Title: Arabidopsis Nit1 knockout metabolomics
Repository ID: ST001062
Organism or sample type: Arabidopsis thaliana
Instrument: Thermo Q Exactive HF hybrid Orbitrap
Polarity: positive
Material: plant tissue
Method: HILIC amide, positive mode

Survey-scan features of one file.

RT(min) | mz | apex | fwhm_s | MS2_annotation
2.57 | 61.0399 | 5.2e7 | 1 |
2.58 | 207.1382 | 4.6e7 | 7 | C13H19O2+
2.58 | 404.2284 | 3.1e7 | 8 | C19H34NO8+
2.58 | 278.1238 | 2.9e7 | 5 | C11H20NO7+
2.58 | 225.1488 | 1.9e7 | 7 | C13H21O3+
2.58 | 387.2018 | 1.4e7 | 7 |
2.59 | 61.0399 | 5.7e7 | 2 |
2.62 | 61.0399 | 7.5e7 | 4 |
2.62 | 354.0681 | 2.6e7 | 6 |
2.62 | 418.2076 | 1.3e7 | 6 | C19H32NO9+
2.63 | 61.0399 | 7.5e7 | 1 |
2.67 | 88.1122 | 2.7e7 | 3 |
2.71 | 225.0760 | 7.7e8 | 9 |
2.72 | 207.0654 | 3.7e8 | 9 | C11H11O4+
2.73 | 175.0392 | 1.1e7 | 7 | C10H7O3+
2.74 | 404.1556 | 1.2e8 | 7 |
2.74 | 425.0849 | 1.9e7 | 10 |
2.74 | 387.1290 | 1.8e7 | 9 |
2.74 | 598.2502 | 1.1e7 | 7 |
2.77 | 291.2361 | 1.2e7 | 3 |
2.80 | 209.1538 | 1.5e7 | 9 | C13H21O2+
2.84 | 74.0965 | 1.4e7 | 1 |
2.84 | 163.1119 | 1.2e7 | 7 |
2.86 | 95.0857 | 1.8e7 | 5 | C7H11+
2.86 | 149.0964 | 1.3e7 | 3 |
2.87 | 207.1382 | 2.7e8 | 7 | C13H19O2+
2.87 | 74.0966 | 1.1e8 | 2 |
2.87 | 387.2019 | 4.4e7 | 8 |
2.87 | 404.2285 | 3.7e7 | 7 | C19H34NO8+
2.87 | 225.1488 | 2.5e7 | 7 |
2.87 | 135.1170 | 1.6e7 | 6 |
2.87 | 161.1327 | 1.1e7 | 7 | C12H17+
2.87 | 189.1277 | 1.1e7 | 8 | C13H17O+
2.89 | 130.0864 | 1.1e7 | 2 | C6H12NO2+
2.92 | 147.0952 | 3.9e7 | 2 |
2.94 | 216.1233 | 3.6e7 | 6 |
2.94 | 278.1239 | 2.2e7 | 7 | C11H20NO7+
2.94 | 406.2444 | 1.3e7 | 7 | C19H36NO8+
2.94 | 328.1970 | 1.1e7 | 4 | C13H30NO8+
2.96 | 60.0811 | 3.1e7 | 1 |
2.98 | 60.0811 | 6.8e7 | 2 |
2.98 | 160.0759 | 7.1e7 | 3 | C10H10NO+
2.99 | 60.0811 | 6.3e7 | 3 |
3.00 | 118.1228 | 1.9e8 | 2 |
3.01 | 104.1070 | 7.3e8 | 1 | C5H14NO [M]+
3.02 | 113.1636 | 1.1e8 | 3 |
3.03 | 105.1104 | 1.8e8 | 2 |
3.04 | 270.2028 | 1.1e8 | 2 |
3.04 | 104.1032 | 3.5e7 | 3 |
3.04 | 104.1012 | 1.1e7 | 2 |
3.04 | 105.1103 | 2.0e8 | 3 |
3.04 | 104.1134 | 1.1e7 | 2 |
3.05 | 104.1123 | 1.5e7 | 4 |
3.06 | 104.1112 | 2.7e7 | 4 |
3.06 | 104.1102 | 1.7e7 | 5 |
3.13 | 86.0966 | 1.9e7 | 3 |
3.17 | 209.1539 | 3.6e7 | 10 | C13H21O2+
3.17 | 406.2445 | 1.3e7 | 28 | C19H36NO8+
3.19 | 100.1122 | 5.8e7 | 3 |
3.22 | 147.0476 | 1.9e7 | 10 |
3.22 | 164.0742 | 2.5e7 | 10 |
3.25 | 404.2285 | 4.2e7 | 8 | C19H34NO8+
3.25 | 225.1487 | 3.1e7 | 8 |
3.27 | 202.1077 | 1.1e7 | 5 | C9H16NO4+
3.27 | 133.0319 | 1.0e7 | 5 |
3.28 | 220.1182 | 7.8e8 | 6 | pantothenic acid, C9H17NO5 [M+H]+
3.28 | 151.0426 | 1.1e7 | 4 |
3.32 | 128.0820 | 1.4e7 | 2 | C5H10N3O+
3.35 | 138.0552 | 3.5e7 | 7 |
3.37 | 225.0760 | 3.4e8 | 7 |
3.37 | 207.0656 | 1.6e8 | 6 | C11H11O4+
3.37 | 404.1558 | 4.4e7 | 9 |
3.37 | 162.0552 | 2.2e7 | 9 | Indole-3-carboxylic acid, C9H7NO2 [M+H]+
3.37 | 425.0851 | 1.3e7 | 10 |
3.40 | 104.1072 | 1.4e7 | 5 | C5H14NO [M]+
3.43 | 95.0857 | 1.0e7 | 5 | C7H11+
3.45 | 207.1383 | 1.5e8 | 8 |
3.45 | 387.2020 | 2.3e7 | 8 |
3.45 | 189.1277 | 1.5e7 | 9 | C13H17O+
3.51 | 130.0653 | 5.9e7 | 4 |
3.65 | 156.1134 | 1.1e7 | 4 | C7H14N3O+
3.71 | 156.1134 | 1.1e7 | 3 | C7H14N3O+
3.79 | 138.0552 | 2.6e7 | 13 |
3.79 | 225.1489 | 1.5e7 | 14 | C13H21O3+
3.79 | 232.0278 | 1.2e7 | 4 | C8H10NO5S+
3.87 | 381.0952 | 1.0e7 | 4 |
3.89 | 163.0755 | 2.3e7 | 3 |
3.94 | 360.1658 | 4.8e7 | 7 |
3.94 | 163.0755 | 2.6e7 | 4 |
3.94 | 171.0654 | 2.3e7 | 12 |
3.94 | 131.0493 | 1.5e7 | 7 |
3.94 | 390.1764 | 1.3e7 | 8 | Syringin, C17H24O9 [M+NH4]+
3.94 | 193.0863 | 1.1e7 | 8 | C11H13O3+
3.99 | 226.1288 | 2.2e7 | 12 | C8H20NO6+
4.03 | 137.0810 | 1.9e7 | 8 |
4.04 | 101.0599 | 1.9e7 | 8 |
4.06 | 214.0899 | 1.1e8 | 135 |
4.10 | 130.0501 | 2.3e7 | 31 | C5H8NO3+
4.10 | 228.1234 | 1.8e7 | 8 | C11H18NO4+
4.11 | 221.0593 | 2.8e7 | 1 | C7H13N2O4S+
4.11 | 289.0558 | 1.1e7 | 4 | C11H13O9+
4.34 | 360.1658 | 1.4e7 | 10 |
4.34 | 136.0619 | 2.6e7 | 3 | C5H6N5+
4.38 | 390.1764 | 1.3e7 | 9 | Syringin, C17H24O9 [M+NH4]+
4.38 | 193.0862 | 1.2e7 | 9 | C11H13O3+
4.38 | 404.2284 | 1.2e7 | 11 |
4.45 | 136.0620 | 4.9e7 | 7 | C5H6N5+
4.48 | 398.1672 | 1.4e7 | 10 |
4.48 | 348.2022 | 1.3e7 | 5 | C16H30NO7+
4.48 | 236.1141 | 2.2e7 | 10 | C10H22NOS2+
4.50 | 162.0763 | 2.5e7 | 5 | C6H12NO4+
4.62 | 284.1708 | 1.2e7 | 6 | C11H26NO7+
4.63 | 124.0395 | 2.6e7 | 4 |
4.63 | 298.1501 | 2.1e7 | 8 | C11H24NO8+
4.63 | 286.0925 | 1.9e7 | 4 | C12H16NO7+
4.63 | 267.1443 | 1.4e7 | 6 | C11H23O7+
4.63 | 289.1262 | 1.1e7 | 4 | C11H22NaO7+
4.70 | 117.0851 | 5.5e8 | 6 |
4.70 | 118.0883 | 2.1e7 | 1 |
4.71 | 233.1631 | 5.6e7 | 4 |
4.72 | 118.0883 | 2.1e7 | 3 |
4.79 | 268.1044 | 3.3e7 | 7 |
4.81 | 121.0861 | 1.0e7 | 4 | C5H13O3+
4.85 | 300.1658 | 7.7e7 | 8 | C11H26NO8+
4.85 | 404.1922 | 2.8e7 | 6 | C18H30NO9+
4.86 | 305.1212 | 1.2e7 | 7 |
4.95 | 319.1369 | 1.1e7 | 5 |
4.98 | 314.1814 | 1.9e7 | 8 | C12H28NO8+
4.98 | 302.1239 | 1.7e7 | 8 | C13H20NO7+
5.01 | 105.1103 | 5.2e7 | 4 |
5.01 | 113.1636 | 2.6e7 | 3 |
5.01 | 158.0814 | 1.0e8 | 2 |
5.01 | 236.1141 | 2.0e7 | 3 | C10H22NOS2+
5.01 | 398.1672 | 1.5e7 | 3 |
5.03 | 160.0759 | 2.6e7 | 3 | C10H10NO+
5.03 | 104.1070 | 9.4e8 | 5 | C5H14NO [M]+
5.03 | 130.0653 | 1.8e7 | 4 |
5.05 | 237.0696 | 4.7e7 | 4 | C11H13N2O2S+
5.05 | 160.0758 | 3.6e7 | 3 |
5.06 | 399.1227 | 9.2e7 | 4 |
5.08 | 158.0814 | 3.5e8 | 5 |
5.09 | 355.1790 | 4.7e7 | 3 |
5.09 | 130.0653 | 1.1e7 | 3 |
5.10 | 193.1260 | 9.4e7 | 3 | C9H21O2S+
5.13 | 337.1610 | 1.3e8 | 8 | C13H25N2O8+
5.13 | 159.0846 | 2.9e7 | 8 |
5.13 | 112.0758 | 1.8e7 | 8 | C6H10NO+
5.13 | 320.1344 | 6.4e7 | 9 | C13H22NO8+
5.15 | 222.0984 | 1.3e7 | 3 |
5.15 | 384.1514 | 1.0e7 | 3 |
5.17 | 160.0758 | 1.4e7 | 4 | C10H10NO+
5.23 | 215.0934 | 1.2e7 | 57 |
5.24 | 343.0997 | 2.0e7 | 4 | C11H23N2O6S2+
5.24 | 253.1285 | 1.6e7 | 7 | C10H21O7+
5.24 | 270.1551 | 1.3e7 | 7 | C10H24NO7+
5.27 | 399.1226 | 1.8e8 | 3 |
5.27 | 237.0695 | 9.8e7 | 3 | C11H13N2O2S+
5.27 | 160.0759 | 9.1e7 | 3 | C10H10NO+
5.27 | 130.0653 | 4.5e7 | 3 |
5.27 | 153.1276 | 1.5e7 | 6 |
5.27 | 206.0512 | 1.4e7 | 3 |
5.27 | 496.1061 | 1.4e7 | 3 |
5.29 | 510.3562 | 2.9e7 | 2 |
5.31 | 85.1323 | 8.9e7 | 2 |
5.31 | 258.0977 | 2.5e7 | 4 |
5.32 | 314.1813 | 1.5e7 | 11 | C12H28NO8+
5.32 | 85.1323 | 9.1e7 | 4 |
5.33 | 254.0849 | 1.6e7 | 3 | C12H16NO3S+
5.33 | 416.1380 | 1.4e7 | 3 | C18H26NO8S+
5.37 | 158.0814 | 2.5e7 | 4 |
5.40 | 121.0649 | 4.0e7 | 3 | C8H9O+
5.40 | 138.0915 | 1.7e7 | 2 | C8H12NO+
5.40 | 478.1714 | 3.2e7 | 3 |
5.41 | 321.1085 | 2.8e7 | 3 | C15H17N2O6+
5.43 | 386.1450 | 2.2e7 | 4 |
5.43 | 698.1937 | 1.5e7 | 4 | C30H36NO18+
5.43 | 358.1137 | 6.3e8 | 4 |
5.43 | 207.0655 | 2.3e8 | 4 |
5.43 | 341.0872 | 2.6e7 | 4 | C15H17O9+
5.46 | 402.1222 | 2.7e7 | 3 | C17H24NO8S+
5.46 | 240.0692 | 2.6e7 | 3 | C11H14NO3S+
5.46 | 118.0322 | 3.5e7 | 3 |
5.46 | 179.1102 | 3.2e7 | 5 | C8H19O2S+
5.47 | 341.1633 | 1.2e7 | 4 |
5.48 | 88.0758 | 3.4e8 | 1 |
5.49 | 130.0976 | 2.0e7 | 2 | C5H12N3O+
5.49 | 70.0653 | 1.9e7 | 2 |
5.50 | 428.1557 | 7.1e7 | 3 |
5.50 | 182.0637 | 1.3e7 | 3 | C9H12NOS+
5.51 | 356.1201 | 4.3e7 | 3 |
5.51 | 194.0671 | 3.9e7 | 3 |
5.52 | 88.0758 | 1.6e9 | 5 |
5.52 | 89.0790 | 7.8e7 | 7 |
5.53 | 112.0870 | 1.0e7 | 2 |
5.54 | 130.0977 | 1.2e8 | 7 | C5H12N3O+
5.54 | 70.0653 | 3.2e7 | 4 |
5.56 | 277.1664 | 6.2e7 | 5 | C14H21N4O2+
5.58 | 88.0758 | 1.5e9 | 2 |
5.62 | 282.1551 | 8.0e7 | 5 |
5.62 | 158.0814 | 2.3e7 | 3 |
5.66 | 223.0941 | 4.2e7 | 2 |
5.67 | 112.0507 | 1.7e8 | 4 |
5.68 | 158.0814 | 2.0e7 | 3 |
5.69 | 191.1432 | 1.0e7 | 3 | C13H19O+
5.70 | 457.2074 | 3.0e7 | 3 | C22H33O10+
5.73 | 162.0407 | 3.4e8 | 4 | C6H12NS2+
5.73 | 324.0938 | 1.6e8 | 4 | C12H22NO5S2+
5.73 | 342.1045 | 1.4e8 | 4 |
5.73 | 180.0514 | 5.0e7 | 4 | C6H14NOS2+
5.73 | 132.0479 | 2.9e7 | 3 |
5.73 | 536.1297 | 2.5e7 | 3 |
5.73 | 374.0766 | 1.5e7 | 3 | C12H24NO6S3+
5.76 | 160.0760 | 3.2e7 | 3 | C10H10NO+
5.76 | 113.0711 | 1.1e7 | 3 | C5H9N2O+
5.77 | 158.0814 | 2.7e7 | 7 |
5.77 | 137.0269 | 1.9e7 | 7 |
5.80 | 207.0654 | 5.6e8 | 4 | C11H11O4+
5.80 | 358.1138 | 1.9e7 | 5 | C15H20NO9+
5.80 | 341.0872 | 1.8e7 | 4 | C15H17O9+
5.80 | 698.1938 | 1.4e7 | 4 |
5.83 | 225.0760 | 5.8e7 | 4 |
5.84 | 517.2036 | 3.9e7 | 3 |
5.84 | 312.1082 | 3.5e7 | 3 | C14H18NO7+
5.84 | 158.0814 | 2.6e7 | 13 |
5.84 | 265.1187 | 1.2e7 | 2 | Phenylacetylglutamine, C13H16N2O4 [M+H]+
5.84 | 161.0923 | 1.1e7 | 3 |
5.86 | 404.1558 | 2.4e7 | 3 |
5.87 | 160.0970 | 1.1e7 | 2 | C7H14NO3+
5.87 | 126.0664 | 1.0e7 | 5 | C5H8N3O+
5.89 | 172.0970 | 1.1e7 | 4 | C8H14NO3+
5.91 | 231.1165 | 9.9e6 | 17 |
5.93 | 595.1666 | 2.4e7 | 4 |
5.94 | 192.1419 | 1.4e8 | 4 |
5.94 | 388.1608 | 4.3e7 | 3 | C17H26NO9+
5.95 | 354.1764 | 1.0e7 | 3 | C14H28NO9+
5.96 | 175.1484 | 1.7e7 | 3 |
5.97 | 160.0759 | 3.9e7 | 3 | C10H10NO+
5.97 | 319.1446 | 1.6e7 | 3 | C20H19N2O2+
5.97 | 312.1082 | 1.3e7 | 4 | C14H18NO7+
5.98 | 399.1226 | 9.8e7 | 3 | C17H23N2O7S+
5.98 | 237.0695 | 4.6e7 | 3 |
5.98 | 147.0476 | 1.8e7 | 5 |
5.99 | 165.0582 | 1.9e7 | 5 |
5.99 | 289.1339 | 1.4e7 | 2 | C19H17N2O+
5.99 | 355.1869 | 1.3e7 | 3 | C17H27N2O6+
6.00 | 150.0776 | 4.9e7 | 4 |
6.01 | 207.0592 | 1.3e8 | 3 | C10H11N2OS+
6.01 | 369.1120 | 9.9e7 | 3 |
6.01 | 130.0653 | 5.9e7 | 3 |
6.01 | 466.0955 | 1.7e7 | 3 | C16H24N3O9S2+
6.02 | 259.1234 | 1.5e7 | 2 | C18H15N2+
6.03 | 140.0899 | 1.7e8 | 3 |
6.03 | 310.0782 | 2.4e7 | 3 |
6.03 | 148.0251 | 1.2e7 | 3 |
6.04 | 279.1344 | 1.2e7 | 5 | C14H19N2O4+
6.05 | 237.1125 | 2.3e7 | 6 | C13H17O4+
6.06 | 140.0899 | 2.3e8 | 3 |
6.07 | 190.0501 | 1.2e7 | 2 |
6.09 | 355.1869 | 1.2e7 | 2 | C17H27N2O6+
6.09 | 116.0820 | 1.5e7 | 3 | C4H10N3O+
6.12 | 173.1400 | 5.5e7 | 4 | Acetylagmatine, C7H16N4O [M+H]+
6.13 | 60.0560 | 4.3e7 | 3 |
6.14 | 60.0560 | 4.7e7 | 3 |
6.14 | 76.0758 | 1.1e7 | 1 |
6.17 | 76.0758 | 2.1e7 | 3 |
6.17 | 255.1124 | 5.7e7 | 2 |
6.19 | 271.1325 | 1.6e7 | 2 |
6.19 | 254.1172 | 1.4e7 | 2 |
6.19 | 227.1062 | 1.6e8 | 3 |
6.19 | 374.1449 | 1.1e7 | 2 |
6.24 | 197.0673 | 2.4e8 | 9 |
6.26 | 196.0640 | 3.9e9 | 9 |
6.26 | 198.0597 | 1.7e8 | 9 |
6.26 | 391.1208 | 2.6e9 | 7 |
6.26 | 198.0674 | 3.3e7 | 9 |
6.26 | 97.7780 | 2.6e7 | 7 |
6.26 | 97.7801 | 1.9e7 | 7 |
6.27 | 586.1775 | 1.2e8 | 6 |
6.27 | 213.0906 | 7.0e7 | 9 |
6.27 | 100.0759 | 1.5e7 | 2 |
6.28 | 196.0534 | 3.2e7 | 9 |
6.28 | 196.0725 | 2.5e7 | 8 |
6.28 | 100.0758 | 1.4e7 | 8 |
6.28 | 196.0778 | 1.1e7 | 9 |
6.35 | 525.1755 | 4.9e7 | 3 |
6.36 | 330.1187 | 1.9e7 | 3 | C14H20NO8+
6.38 | 231.1165 | 1.0e7 | 17 |
6.39 | 310.1653 | 2.4e7 | 3 |
6.40 | 254.1173 | 1.0e7 | 11 |
6.41 | 352.1608 | 2.4e7 | 3 | C14H26NO9+
6.41 | 374.2027 | 1.4e7 | 3 |
6.43 | 353.1349 | 4.8e7 | 3 | C16H21N2O7+
6.43 | 271.1326 | 2.6e7 | 5 |
6.46 | 196.1697 | 1.3e7 | 32 |
6.48 | 254.1615 | 8.2e7 | 3 | C11H20N5O2+
6.48 | 449.2183 | 2.5e7 | 3 |
6.52 | 240.1016 | 1.9e7 | 10 |
6.53 | 241.1219 | 4.7e7 | 5 |
6.53 | 398.1927 | 1.8e7 | 2 | C18H28N3O7+
6.54 | 353.1348 | 2.3e8 | 2 | C16H21N2O7+
6.54 | 207.0655 | 2.8e7 | 2 | C11H11O4+
6.54 | 288.1081 | 1.7e7 | 2 | C12H18NO7+
6.54 | 90.0915 | 1.4e7 | 3 | C4H12NO+
6.57 | 414.1620 | 1.6e8 | 3 |
6.57 | 252.1089 | 1.0e8 | 3 |
6.57 | 164.0741 | 2.2e7 | 3 |
6.57 | 511.1455 | 1.1e7 | 3 |
6.60 | 339.1192 | 1.2e7 | 3 | C15H19N2O7+
6.64 | 194.0850 | 4.3e7 | 2 |
6.64 | 178.0899 | 2.6e7 | 2 | C7H16NO2S+
6.64 | 241.1219 | 2.2e7 | 4 |
6.64 | 202.1263 | 1.6e7 | 10 | 9-methanesulfinylnonanenitrile, C10H19NOS [M+H]+
6.66 | 364.1243 | 9.4e7 | 2 | C14H22NO10+
6.67 | 392.1556 | 1.4e7 | 3 |
6.68 | 229.1549 | 1.7e9 | 2 | C11H21N2O3+
6.68 | 212.1283 | 2.1e7 | 2 |
6.68 | 385.0535 | 1.5e7 | 2 |
6.68 | 332.1343 | 1.4e7 | 2 | C14H22NO8+
6.68 | 339.1191 | 2.0e7 | 2 | C15H19N2O7+
6.68 | 355.1867 | 1.0e7 | 2 | C17H27N2O6+
6.69 | 377.0750 | 1.6e7 | 2 | C15H18KN2O7+
6.69 | 267.1109 | 1.3e7 | 2 | C11H20KN2O3+
6.70 | 143.0817 | 2.5e8 | 2 | C6H11N2O2+
6.70 | 276.1380 | 1.1e7 | 2 | C11H22N3O3S+
6.70 | 366.1431 | 1.2e7 | 2 | C15H25KN3O5+
6.72 | 203.2234 | 3.1e7 | 6 |
6.73 | 131.1181 | 7.4e7 | 3 | C6H14N2O [M+H]+
6.73 | 114.0915 | 1.4e7 | 3 |
6.74 | 205.0975 | 1.5e7 | 3 | C11H13N2O2+
6.75 | 166.0865 | 1.4e8 | 3 | C9H12NO2+
6.75 | 120.0810 | 3.6e7 | 3 | C8H10N+
6.75 | 241.9983 | 3.3e7 | 2 |
6.81 | 337.0722 | 3.3e7 | 3 |
6.86 | 252.0458 | 1.7e7 | 17 |
6.87 | 132.1020 | 3.0e7 | 3 |
6.87 | 208.0139 | 1.1e7 | 3 |
7.00 | 290.8476 | 1.6e8 | 11 |
7.00 | 458.7705 | 2.5e7 | 10 |
7.00 | 374.8091 | 2.5e7 | 11 |
7.00 | 542.7321 | 1.7e7 | 8 |
7.01 | 122.9246 | 2.8e8 | 13 |
7.01 | 206.8862 | 1.0e8 | 12 |
7.02 | 156.0423 | 5.6e7 | 2 |
7.04 | 156.0423 | 7.5e7 | 2 |
7.05 | 165.0989 | 1.2e8 | 3 |
7.05 | 208.0140 | 1.1e7 | 2 |
7.05 | 127.1429 | 1.2e8 | 2 |
7.05 | 118.0864 | 7.4e7 | 2 |
7.06 | 132.1020 | 8.8e7 | 3 |
7.06 | 86.0966 | 2.3e7 | 3 | C5H12N+
7.10 | 354.1189 | 1.7e7 | 3 | C16H20NO8+
7.12 | 62.0603 | 2.4e7 | 1 |
7.13 | 229.1551 | 2.6e7 | 5 |
7.13 | 62.0603 | 2.5e7 | 3 |
7.19 | 263.0532 | 1.4e7 | 3 |
7.19 | 363.0958 | 1.6e7 | 3 |
7.25 | 321.0951 | 8.2e7 | 7 |
7.27 | 138.0550 | 5.5e7 | 3 | C7H8NO2+
7.28 | 150.0585 | 2.8e7 | 3 | Methionine, C5H11NO2S [M+H]+
7.28 | 176.0111 | 2.1e7 | 3 |
7.28 | 174.0352 | 1.7e7 | 4 |
7.29 | 136.0792 | 7.2e8 | 3 | C5H14NOS+
7.29 | 119.0527 | 8.5e7 | 3 | C5H11OS+
7.29 | 137.0824 | 4.1e7 | 3 |
7.29 | 72.0809 | 3.3e7 | 3 |
7.29 | 101.0421 | 2.0e7 | 3 |
7.33 | 425.0850 | 6.2e7 | 2 |
7.33 | 404.1557 | 3.5e7 | 2 |
7.33 | 304.0797 | 2.0e7 | 3 |
7.35 | 86.0602 | 2.9e7 | 3 | C4H8NO+
7.35 | 103.0868 | 2.5e7 | 2 |
7.35 | 309.0409 | 1.1e7 | 2 |
7.35 | 263.0532 | 1.3e7 | 3 |
7.38 | 159.0766 | 2.4e7 | 3 |
7.38 | 197.0326 | 1.4e7 | 2 |
7.38 | 260.0535 | 1.1e7 | 8 |
7.40 | 122.0636 | 9.0e7 | 3 | C4H12NOS+
7.40 | 105.0370 | 5.2e7 | 3 |
7.41 | 253.0589 | 1.1e7 | 3 |
7.42 | 219.0268 | 2.3e8 | 7 |
7.42 | 203.0529 | 8.1e7 | 7 |
7.42 | 312.1307 | 3.0e7 | 3 | C12H18N5O5+
7.42 | 233.0248 | 2.6e7 | 4 |
7.43 | 162.0763 | 2.0e7 | 3 | Glutamic acid gamma methyl ester, C6H11NO4 [M+H]+
7.45 | 89.0711 | 1.7e7 | 2 |
7.45 | 252.0305 | 1.3e7 | 2 |
7.46 | 214.0750 | 1.3e7 | 2 |
7.47 | 307.0794 | 6.2e7 | 3 |
7.47 | 335.0743 | 7.5e7 | 3 |
7.47 | 291.1054 | 1.8e7 | 3 |
7.47 | 319.1004 | 1.5e7 | 3 |
7.49 | 146.0925 | 3.3e8 | 2 | 4-guanidinobutanoic acid, C5H11N3O2 [M+H]+
7.51 | 210.0620 | 5.5e7 | 3 |
7.51 | 372.1151 | 5.3e7 | 3 | C13H26NO7S2+
7.51 | 195.0689 | 2.0e7 | 9 |
7.51 | 246.1340 | 1.7e7 | 2 | C11H20NO5+
7.51 | 469.0986 | 1.3e7 | 3 |
7.51 | 452.0719 | 1.1e7 | 3 |
7.51 | 353.1713 | 3.3e7 | 2 | C17H25N2O6+
7.53 | 280.1759 | 6.6e7 | 2 | C12H26NO6+
